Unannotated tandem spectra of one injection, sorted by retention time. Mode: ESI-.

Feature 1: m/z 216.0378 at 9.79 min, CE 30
# peak_mz  Intensity
72.9343  3.61
76.0698  2.69
86.0083  12.65
87.0052  3.55
91.0465  2.72
129.0185  2.74
130.0153  3.49
133.0091  3.75
156.9910  3.12
171.0303  2.87
176.9971  5.44
197.0032  8.18
199.0224  5.54
205.2305  2.95
216.0384  100.00

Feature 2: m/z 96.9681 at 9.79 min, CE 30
# peak_mz  Intensity
71.7623  1.51
78.9574  100.00
79.9556  7.50

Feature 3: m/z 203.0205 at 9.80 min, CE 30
# peak_mz  Intensity
57.9725  1.07
75.0031  1.51
116.9946  3.02
129.0199  8.56
130.0153  21.20
131.0123  3.07
138.9993  1.12
148.0262  1.57
154.9915  1.47
156.0179  1.08
157.0151  34.99
158.0108  100.00
160.0269  1.77
173.0270  2.03
174.0243  4.00
182.9851  6.21

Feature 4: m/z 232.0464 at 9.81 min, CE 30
# peak_mz  Intensity
87.0052  5.54
94.9921  2.62
99.9243  4.10
101.0031  12.51
102.0038  14.16
102.9998  8.50
116.9946  2.75
131.0123  3.67
144.9887  2.59
147.0049  3.76
151.0756  5.54
164.9957  5.43
166.9917  3.40
169.0075  3.38
170.9857  3.06
182.9856  5.10
187.8708  5.00
189.0166  3.40
190.9915  6.59
192.9899  7.39
204.9881  5.47
210.9993  5.87
212.9960  5.52
232.0475  100.00

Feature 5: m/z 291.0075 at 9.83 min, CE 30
# peak_mz  Intensity
62.9532  3.16
69.0906  3.25
78.9581  5.21
109.0794  3.26
129.0199  8.16
130.0168  21.89
131.0118  16.67
145.0285  11.00
166.9917  9.28
174.0243  3.84
186.9969  100.00
207.0044  37.28
217.0329  4.89
218.0311  5.79
227.0113  5.48
230.9883  10.48
243.0308  6.95
244.0293  5.51
245.0267  4.35
262.0387  5.85
270.9797  5.98

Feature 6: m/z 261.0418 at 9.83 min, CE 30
# peak_mz  Intensity
128.0234  1.39
129.0198  25.73
130.0167  100.00
131.0123  62.40
154.9915  1.46
216.0387  2.26
217.0328  16.16
218.0309  24.41
219.0265  4.14
220.9833  1.73
242.0348  1.63
243.0305  10.82
244.0292  9.69
261.0432  9.08

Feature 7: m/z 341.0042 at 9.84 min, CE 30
# peak_mz  Intensity
80.0670  4.70
131.0137  5.39
216.9899  100.00
236.9964  59.13
257.0028  17.63
320.3867  7.17

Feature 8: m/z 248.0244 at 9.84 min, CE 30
# peak_mz  Intensity
68.9943  7.32
71.9489  5.58
92.9947  6.26
102.9998  7.31
112.9838  20.84
115.0190  11.07
130.0167  16.70
131.0124  20.26
164.9957  9.32
173.0270  8.90
174.0243  44.53
175.0195  36.52
176.9972  29.81
185.0024  5.91
188.9969  12.78
198.9984  6.11
201.0213  5.86
202.0197  57.91
203.0149  38.43
206.9875  7.37
209.0047  7.54
217.0329  26.03
218.0311  100.00
219.0267  53.27
220.0296  12.39
221.0267  7.12
226.9918  9.47
228.9901  5.69

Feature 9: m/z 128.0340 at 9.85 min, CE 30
# peak_mz  Intensity
52.4466  30.00
64.5522  32.50
71.4760  72.12
80.9654  29.20
85.1942  35.55
105.2736  37.84
114.6339  31.71
128.0344  100.00

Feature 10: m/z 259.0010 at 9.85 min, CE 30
# peak_mz  Intensity
72.9361  4.16
128.0235  22.56
129.0199  100.00
130.0153  71.39
131.0123  4.49
146.9373  3.61
154.9918  35.86
174.9975  47.09
192.9899  4.58
195.0043  7.59
198.9984  7.79
215.0421  4.44
216.0384  26.51
217.0335  18.55
218.9869  6.97
238.9923  9.66
241.0379  4.03
242.0352  18.90

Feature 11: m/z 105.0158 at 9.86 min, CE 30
# peak_mz  Intensity
70.0032  25.93
70.6059  100.00
75.2155  24.85
77.6327  29.69
78.0673  24.72

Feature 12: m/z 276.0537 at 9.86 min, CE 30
# peak_mz  Intensity
129.0199  8.77
130.0166  76.27
131.0122  100.00
140.9962  2.82
143.0348  6.09
144.0313  31.74
145.0283  48.71
166.1455  2.79
170.9879  3.97
192.9896  59.77
212.9960  8.17
216.9905  6.68
218.0311  4.64
231.0516  5.41
232.0470  27.47
233.0430  15.32
236.9969  4.55
244.0293  5.51
245.0231  3.61
257.0497  4.85
258.0415  9.28
259.0391  3.77
272.0746  2.97
276.0550  8.25

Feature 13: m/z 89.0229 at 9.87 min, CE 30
# peak_mz  Intensity
59.0125  4.71
72.2998  3.87
76.1113  4.06
89.0234  100.00

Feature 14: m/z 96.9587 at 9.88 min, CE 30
# peak_mz  Intensity
64.8999  0.67
72.9319  0.82
78.9574  60.60
79.9558  4.39
96.9584  100.00

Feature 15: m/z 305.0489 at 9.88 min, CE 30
# peak_mz  Intensity
129.0199  3.69
130.0165  14.47
131.0123  10.68
154.9915  7.54
172.0296  3.59
173.0266  36.50
174.0241  100.00
175.0193  41.70
181.0079  14.72
192.9899  4.78
201.0132  9.78
217.0329  3.99
218.0311  5.86
220.9830  13.51
224.9972  7.11
243.0308  11.16
244.0257  6.07
244.9867  6.34
261.0437  8.09
262.0385  16.06
264.9924  6.81
286.0413  10.63
287.0390  54.00
288.0335  45.51
289.8273  2.66

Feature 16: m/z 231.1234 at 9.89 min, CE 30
# peak_mz  Intensity
59.0126  23.35
86.0093  3.74
90.9987  3.71
101.0036  3.84
115.9194  3.14
116.9946  4.92
118.9919  6.41
130.9924  4.04
147.0049  4.70
151.1109  3.83
169.1222  36.99
171.1024  100.00
172.1046  7.58
182.9856  11.40
185.1170  6.32
187.8732  5.98
190.9915  14.59
210.9813  18.31
213.1140  9.48
231.1247  74.46

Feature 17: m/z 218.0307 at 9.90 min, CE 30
# peak_mz  Intensity
86.0084  2.78
87.0051  5.98
112.9837  0.50
130.0167  0.55
131.0123  0.60
170.9857  0.81
172.0275  1.80
173.0252  2.81
176.9949  0.63
178.9927  1.18
198.9984  1.44
200.0192  1.92
201.0159  1.54
218.0311  100.00

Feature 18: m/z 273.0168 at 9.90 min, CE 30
# peak_mz  Intensity
70.9561  12.74
72.9355  16.60
87.0075  14.36
92.9947  15.39
129.0199  32.37
130.0167  34.45
131.0123  14.12
169.0074  100.00
189.0142  47.68
192.9899  15.77
208.9847  21.68
212.9989  38.53
232.9856  65.97
252.9901  16.86

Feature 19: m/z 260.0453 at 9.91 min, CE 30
# peak_mz  Intensity
125.0959  1.13
128.0237  5.83
129.0198  59.13
130.0167  100.00
131.0123  27.17
154.9923  4.57
174.9974  2.65
187.0965  1.27
192.9899  1.10
195.0069  1.07
216.0383  11.42
217.0328  28.08
218.0308  9.30
218.9869  1.12
220.9830  1.75
238.9923  1.08
242.0350  5.58
243.0304  13.81
260.0459  7.67

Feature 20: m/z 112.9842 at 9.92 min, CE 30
# peak_mz  Intensity
50.3925  1.54
57.1429  1.75
68.9943  100.00
71.2439  3.35
97.7226  1.78
112.9849  5.27

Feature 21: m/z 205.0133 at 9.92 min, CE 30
# peak_mz  Intensity
116.9946  1.12
130.0153  10.40
131.0123  22.77
149.0237  1.06
158.0109  37.35
159.0084  100.00
160.0116  1.36
161.0223  1.53
164.9955  3.06
174.0221  1.68
175.0197  2.74
185.0024  1.19

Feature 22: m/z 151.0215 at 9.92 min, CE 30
# peak_mz  Intensity
51.9345  7.80
79.8953  7.29
104.0196  18.15
105.0159  100.00
131.0123  30.22

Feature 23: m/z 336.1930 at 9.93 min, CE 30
# peak_mz  Intensity
72.9337  7.81
143.9347  8.30
193.0077  20.50
204.9881  20.68
213.0137  24.83
232.9826  44.34
235.0024  11.89
252.9901  18.65
290.1882  100.00

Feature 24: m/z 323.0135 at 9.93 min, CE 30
# peak_mz  Intensity
50.9815  5.14
68.0506  5.29
78.9574  8.26
121.9924  5.32
150.8188  5.32
178.9927  15.65
192.9899  8.24
198.9984  100.00
200.0033  7.15
214.9943  11.11
219.0054  62.84
222.9813  6.31
239.0134  23.65
242.9877  13.84
262.9948  9.00
282.9825  10.30

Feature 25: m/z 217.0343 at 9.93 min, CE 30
# peak_mz  Intensity
72.9361  0.77
86.0085  6.27
87.0050  5.55
130.0167  1.45
131.0123  0.92
133.0091  0.74
144.0314  1.05
152.9959  0.81
160.9933  0.89
171.0303  1.24
172.0275  2.98
176.9949  1.39
197.0032  1.64
199.0224  1.03
200.0194  3.23
217.0329  100.00

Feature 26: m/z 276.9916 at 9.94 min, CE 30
# peak_mz  Intensity
94.8622  2.94
130.0167  34.20
131.0122  100.00
144.0312  15.05
145.0284  46.04
146.0108  3.86
147.0083  3.97
192.9898  84.96
193.9906  3.95
209.0793  5.04
212.9960  9.42
216.9905  9.77
219.0269  2.67
232.0475  10.99
233.0425  20.50
236.9969  7.89
245.0231  2.45
256.9832  4.68
259.0431  5.71

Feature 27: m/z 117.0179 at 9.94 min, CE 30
# peak_mz  Intensity
73.0277  100.00
79.9645  30.64
99.9243  55.81

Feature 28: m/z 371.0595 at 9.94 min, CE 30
# peak_mz  Intensity
93.0331  18.04
143.0705  3.20
156.9949  37.45
163.1123  2.23
246.9994  3.35
277.0190  8.94
353.0458  3.69
371.0602  100.00

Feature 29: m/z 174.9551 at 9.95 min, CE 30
# peak_mz  Intensity
111.0042  1.18
118.9648  8.94
146.9609  100.00
147.9631  1.50
154.9913  5.95
160.9758  3.87
174.9556  12.89

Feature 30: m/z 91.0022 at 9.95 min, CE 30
# peak_mz  Intensity
56.7581  88.09
63.6401  90.48
80.6182  100.00

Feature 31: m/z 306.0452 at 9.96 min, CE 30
# peak_mz  Intensity
130.0169  12.43
131.0126  22.00
154.9915  5.54
173.0270  13.31
174.0222  83.84
175.0193  100.00
181.0061  3.45
182.9879  3.14
201.0132  3.17
202.9929  3.17
217.0329  3.48
218.0311  6.86
219.0269  5.18
220.9830  4.08
224.9972  4.31
229.1348  4.03
243.0272  4.96
244.0251  11.14
245.0231  6.40
259.9749  2.89
261.0397  5.06
262.0377  18.32
263.0352  8.94
266.9880  3.50
287.0393  19.49
288.0334  65.92
289.0332  24.99
306.0431  3.45

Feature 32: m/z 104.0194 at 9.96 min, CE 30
# peak_mz  Intensity
50.4533  89.75
70.9323  82.32
71.2279  86.52
72.9337  100.00
77.5109  92.48
83.1486  93.65
93.3444  86.43
102.3161  87.70

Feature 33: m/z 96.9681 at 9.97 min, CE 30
# peak_mz  Intensity
50.0636  1.06
74.0397  1.18
78.9574  100.00
79.9557  8.20

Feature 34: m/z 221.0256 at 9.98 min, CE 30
# peak_mz  Intensity
58.8965  5.02
75.9347  4.65
89.0037  23.05
92.9947  6.67
103.9190  6.70
113.0008  7.52
116.9946  7.76
131.0123  11.16
137.0005  21.92
151.9104  4.94
154.9911  33.23
161.0030  4.83
174.0242  37.99
175.0192  100.00
176.0185  10.22
180.9923  4.91
184.8784  6.82
185.8743  17.70
191.0141  7.12
200.9970  10.73
221.0267  38.31

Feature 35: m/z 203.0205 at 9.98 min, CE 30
# peak_mz  Intensity
75.0037  1.21
116.9946  3.10
129.0198  7.88
130.0165  23.01
131.0123  3.49
154.9915  1.31
156.0179  1.71
157.0151  37.06
158.0107  100.00
160.0269  1.48
173.0270  1.97
174.0243  3.44
182.9883  4.10

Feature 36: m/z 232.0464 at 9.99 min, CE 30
# peak_mz  Intensity
68.9948  3.00
72.9331  2.99
76.8887  2.92
86.0093  4.17
87.0052  7.01
100.0078  3.56
101.0036  12.05
102.0035  14.00
102.9998  3.08
112.9848  6.35
115.9194  2.50
116.9946  4.57
118.9919  3.01
145.0268  3.60
149.0013  2.99
164.9957  4.25
166.9917  3.65
169.1222  2.68
171.1003  5.29
173.0011  2.84
187.8708  2.96
188.0223  3.14
190.9915  3.52
192.9899  4.48
210.9818  5.36
212.9960  6.32
220.2743  2.75
232.0475  100.00

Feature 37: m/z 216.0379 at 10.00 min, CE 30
# peak_mz  Intensity
86.0085  9.80
87.0044  5.29
100.9815  2.51
131.0123  2.85
152.9959  2.91
171.1024  3.92
176.9949  4.34
194.9863  2.82
197.0032  6.13
199.0224  4.10
216.0384  100.00

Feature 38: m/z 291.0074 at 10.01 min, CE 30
# peak_mz  Intensity
61.9520  4.64
129.0199  9.75
130.0165  29.61
131.0121  26.66
145.0285  16.76
166.9917  12.98
173.8068  5.02
174.9974  4.35
182.9856  4.71
186.9970  100.00
207.0046  44.31
210.9818  6.05
217.0329  11.47
218.0311  10.51
227.0113  7.28
230.9883  8.39
245.0267  6.59
248.2783  5.63
261.0397  5.42

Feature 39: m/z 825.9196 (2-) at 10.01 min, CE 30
# peak_mz  Intensity
127.0494  5.54
130.0856  6.49
164.9937  2.76
174.1028  5.16
218.0922  14.56
267.1453  2.63
309.1696  7.24
319.1555  3.54
331.2571  2.79
404.2666  5.72
408.2352  8.77
452.2648  4.50
462.1770  12.19
463.1778  3.00
496.2598  5.74
503.3392  7.34
536.3356  5.08
593.2698  71.92
594.2745  17.49
611.2825  3.70
796.4962  100.00
797.4993  34.50
798.4838  5.77
1022.5350  5.45
1040.5723  8.25
1041.5599  4.66
1454.0793  3.74
1490.7312  3.31

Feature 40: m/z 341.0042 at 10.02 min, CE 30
# peak_mz  Intensity
59.0473  4.44
91.9865  4.51
216.9904  100.00
234.9956  4.87
236.9965  61.18
238.0002  5.07
257.0028  12.23
280.9838  5.78

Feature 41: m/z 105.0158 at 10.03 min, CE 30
# peak_mz  Intensity
71.6857  68.90
71.9483  100.00
81.6587  64.50
90.6588  63.13

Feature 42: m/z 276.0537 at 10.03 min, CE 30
# peak_mz  Intensity
55.0326  2.12
70.9250  2.47
124.9063  2.40
129.0199  4.62
130.0153  61.38
131.0124  100.00
144.0314  37.92
145.0286  42.41
192.9874  52.34
212.9960  10.48
214.9943  3.22
216.9905  4.95
218.0311  3.79
231.0483  6.03
232.0474  28.66
233.0437  14.89
244.0257  3.53
258.0454  8.34
259.0431  3.79
276.0550  8.63

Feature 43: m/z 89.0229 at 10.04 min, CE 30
# peak_mz  Intensity
59.0185  3.77
72.5811  6.02
76.1403  3.45
77.6671  3.22
78.6879  3.16
85.4132  3.32
89.0232  100.00

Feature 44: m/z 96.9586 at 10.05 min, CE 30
# peak_mz  Intensity
70.4262  3.59
78.9574  62.01
79.9557  2.74
96.9584  100.00

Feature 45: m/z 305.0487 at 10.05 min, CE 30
# peak_mz  Intensity
76.1101  3.14
102.9760  3.00
117.9936  2.93
121.0281  3.42
129.0185  3.00
130.0164  16.39
131.0123  13.20
154.9915  11.82
173.0270  41.11
174.0222  100.00
175.0192  46.97
178.9927  3.61
181.0084  18.62
192.9874  5.05
201.0139  14.23
216.9874  5.09
218.0311  4.79
220.9831  18.04
224.9972  6.71
243.0308  7.60
244.0262  12.21
244.9830  8.13
261.0427  12.18
262.0386  16.22
264.9883  4.66
286.0413  8.37
287.0395  61.18
288.0339  44.04

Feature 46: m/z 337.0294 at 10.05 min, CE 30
# peak_mz  Intensity
137.0005  10.08
166.9917  13.42
173.0011  9.81
186.9970  10.12
193.0077  39.77
204.9881  31.67
213.0135  49.44
232.9825  100.00
236.9969  14.72
245.0667  9.77
252.9901  25.54
290.8738  10.57

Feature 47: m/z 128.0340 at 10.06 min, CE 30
# peak_mz  Intensity
53.3897  45.19
53.5548  42.80
66.2394  42.99
128.0344  100.00

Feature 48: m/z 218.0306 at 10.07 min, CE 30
# peak_mz  Intensity
86.0086  2.45
87.0051  7.90
130.0167  1.00
131.0123  0.53
144.0314  0.87
145.0285  0.77
154.9915  0.50
172.0271  2.88
173.0242  2.64
178.9927  1.06
198.9984  1.29
200.0192  2.47
201.0159  1.45
218.0311  100.00

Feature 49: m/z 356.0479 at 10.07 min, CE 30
# peak_mz  Intensity
79.9552  4.10
80.9640  1.53
81.9512  7.20
82.9595  3.25
93.0331  19.02
94.0366  3.87
195.0432  4.26
210.9993  2.12
231.0049  2.83
271.0771  1.60
273.0912  4.46
274.0950  1.64
275.0963  2.68
289.0846  2.45
291.0951  1.48
356.0532  100.00

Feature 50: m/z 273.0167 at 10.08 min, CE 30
# peak_mz  Intensity
111.9138  11.07
129.0199  29.64
130.0153  20.89
142.9910  12.87
148.9996  11.68
166.9917  16.41
169.0071  100.00
180.9900  16.10
189.0142  41.85
192.1282  11.87
192.9899  22.14
204.9881  25.49
208.9847  21.17
212.9960  41.55
230.0555  17.37
231.0483  15.33
232.9858  69.19
252.9901  30.40

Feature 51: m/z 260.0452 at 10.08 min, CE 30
# peak_mz  Intensity
128.0235  5.29
129.0197  63.62
130.0165  100.00
131.0122  25.20
154.9915  4.09
174.9996  2.64
187.0965  1.03
192.9899  1.67
216.0383  10.10
217.0357  26.73
218.0311  10.95
220.9830  3.21
238.9923  1.17
242.0342  7.54
243.0307  13.17
260.0458  8.29

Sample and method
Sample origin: Homo sapiens
Acquired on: Agilent 6545 QTOF
Preparation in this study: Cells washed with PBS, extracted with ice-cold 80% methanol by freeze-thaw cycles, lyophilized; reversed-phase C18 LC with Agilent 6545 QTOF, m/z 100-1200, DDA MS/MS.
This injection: material: breast cancer cells; extract: 80% methanol; strain: MDA-MB-231; genotype: KDM2B knockdown (shKDM2B); chromatography: Reversed phase; Agilent InfityLab Poroshell 120 SB-C18 (100 x 2.1mm, 2.7um)
Project: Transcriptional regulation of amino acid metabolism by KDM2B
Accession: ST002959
